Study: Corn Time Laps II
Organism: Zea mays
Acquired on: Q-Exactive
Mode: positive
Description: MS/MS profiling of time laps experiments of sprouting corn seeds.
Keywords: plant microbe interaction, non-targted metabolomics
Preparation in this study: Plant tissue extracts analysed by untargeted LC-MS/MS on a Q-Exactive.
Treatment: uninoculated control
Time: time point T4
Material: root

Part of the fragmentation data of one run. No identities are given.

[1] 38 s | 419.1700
(97.028 | 11); (127.039 | 6); (138.055 | 25); (166.050 | 100); (194.045 | 21)
(324.071 | 5); (352.065 | 6)

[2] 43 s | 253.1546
(107.086 | 5); (164.017 | 100); (236.128 | 16); (253.155 | 13)

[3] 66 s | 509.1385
(140.068 | 22); (166.050 | 7); (234.039 | 13); (266.063 | 100)

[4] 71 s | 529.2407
(146.060 | 21); (188.071 | 100); (205.097 | 30)

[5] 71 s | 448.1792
(146.060 | 21); (188.071 | 100); (205.097 | 28); (262.057 | 5)

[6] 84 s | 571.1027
(201.018 | 18); (211.040 | 14); (219.029 | 18); (222.055 | 10); (255.029 | 17)
(268.059 | 12); (286.070 | 11); (312.050 | 100); (330.061 | 20); (571.103 | 8)

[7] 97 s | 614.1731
(179.048 | 12); (275.065 | 9); (307.092 | 100); (308.090 | 13)

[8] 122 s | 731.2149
(150.055 | 10); (166.050 | 17); (178.050 | 100); (194.045 | 27); (196.061 | 26)
(212.056 | 7); (259.071 | 8)

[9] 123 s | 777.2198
(123.044 | 6); (137.047 | 6); (153.054 | 6); (166.050 | 92); (181.037 | 12)
(194.045 | 100); (196.060 | 59); (212.055 | 33); (224.055 | 96); (242.066 | 19)

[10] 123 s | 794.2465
(153.054 | 5); (166.050 | 16); (181.037 | 11); (194.045 | 18); (196.060 | 61)
(212.055 | 10); (224.055 | 100); (242.066 | 49)

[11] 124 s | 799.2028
(185.042 | 78); (191.055 | 13); (203.053 | 16); (231.048 | 43); (396.090 | 14)
(426.101 | 100)

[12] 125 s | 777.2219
(123.044 | 5); (137.047 | 6); (153.054 | 5); (166.050 | 83); (181.037 | 12)
(194.045 | 100); (196.060 | 57); (212.055 | 37); (224.055 | 100); (242.066 | 25)

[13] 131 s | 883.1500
(84.960 | 100); (102.970 | 25); (194.012 | 13); (212.023 | 9); (214.015 | 10)
(224.023 | 27); (240.018 | 48); (258.028 | 33); (277.997 | 25); (296.008 | 28)

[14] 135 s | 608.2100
(130.065 | 5); (157.076 | 28); (170.081 | 21); (203.081 | 100); (355.129 | 9)
(372.156 | 19)

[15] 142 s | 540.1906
(93.034 | 10); (106.041 | 9); (121.065 | 16); (125.060 | 7); (149.060 | 43)
(153.091 | 13); (177.055 | 28); (181.086 | 34); (209.081 | 100); (223.042 | 7)

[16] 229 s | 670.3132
(121.065 | 11); (201.055 | 10); (265.086 | 13); (292.072 | 5); (293.080 | 23)
(307.096 | 45); (323.091 | 7); (325.107 | 100); (351.087 | 43); (462.191 | 50)

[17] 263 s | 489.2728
(120.057 | 100); (123.117 | 11); (489.272 | 12)

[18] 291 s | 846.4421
(107.086 | 5); (119.086 | 100); (135.080 | 28); (281.138 | 5); (415.212 | 18)

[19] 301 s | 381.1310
(280.958 | 1); (323.159 | 11); (381.131 | 100)

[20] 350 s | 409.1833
(89.042 | 7); (116.053 | 81); (172.116 | 100); (204.088 | 23)

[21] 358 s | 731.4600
(124.937 | 5); (156.964 | 20); (196.995 | 5); (301.210 | 12); (325.211 | 7)
(451.219 | 6); (453.237 | 10); (475.219 | 17); (602.529 | 9); (731.460 | 100)

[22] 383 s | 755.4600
(156.964 | 29); (181.003 | 6); (185.809 | 6); (269.212 | 5); (297.714 | 6)
(325.213 | 28); (453.240 | 9); (475.221 | 28); (524.601 | 5); (755.461 | 100)

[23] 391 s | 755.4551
(156.963 | 8); (325.211 | 13); (453.239 | 7); (475.218 | 21); (755.459 | 100)

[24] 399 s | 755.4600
(156.964 | 21); (237.105 | 5); (325.211 | 23); (388.974 | 6); (475.218 | 22)
(492.947 | 6); (540.464 | 7); (641.086 | 6); (656.760 | 6); (755.459 | 100)

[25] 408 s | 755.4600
(156.964 | 12); (196.995 | 8); (204.054 | 7); (259.905 | 6); (325.210 | 25)
(402.387 | 7); (453.240 | 9); (475.217 | 24); (583.265 | 7); (755.461 | 100)

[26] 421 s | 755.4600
(90.030 | 6); (156.964 | 9); (301.073 | 5); (325.211 | 28); (396.380 | 6)
(443.121 | 6); (475.219 | 11); (755.457 | 100)

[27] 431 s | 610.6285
(281.295 | 35); (282.251 | 5); (282.279 | 100); (283.263 | 4); (299.307 | 25)
(309.327 | 38); (310.310 | 100); (327.337 | 23); (562.436 | 4); (565.567 | 56)

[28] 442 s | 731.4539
(156.964 | 19); (196.995 | 6); (301.211 | 7); (325.211 | 6); (429.236 | 5)
(451.218 | 4); (453.240 | 12); (475.222 | 16); (602.520 | 13); (731.462 | 100)

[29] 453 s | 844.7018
(95.085 | 9); (262.253 | 47); (280.264 | 46); (298.273 | 15); (493.781 | 9)
(564.475 | 16); (636.899 | 10); (646.611 | 17); (664.621 | 100); (682.629 | 16)

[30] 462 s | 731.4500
(124.937 | 5); (156.964 | 18); (196.995 | 6); (301.211 | 11); (325.212 | 9)
(429.240 | 4); (451.220 | 9); (453.239 | 10); (475.220 | 18); (731.461 | 100)
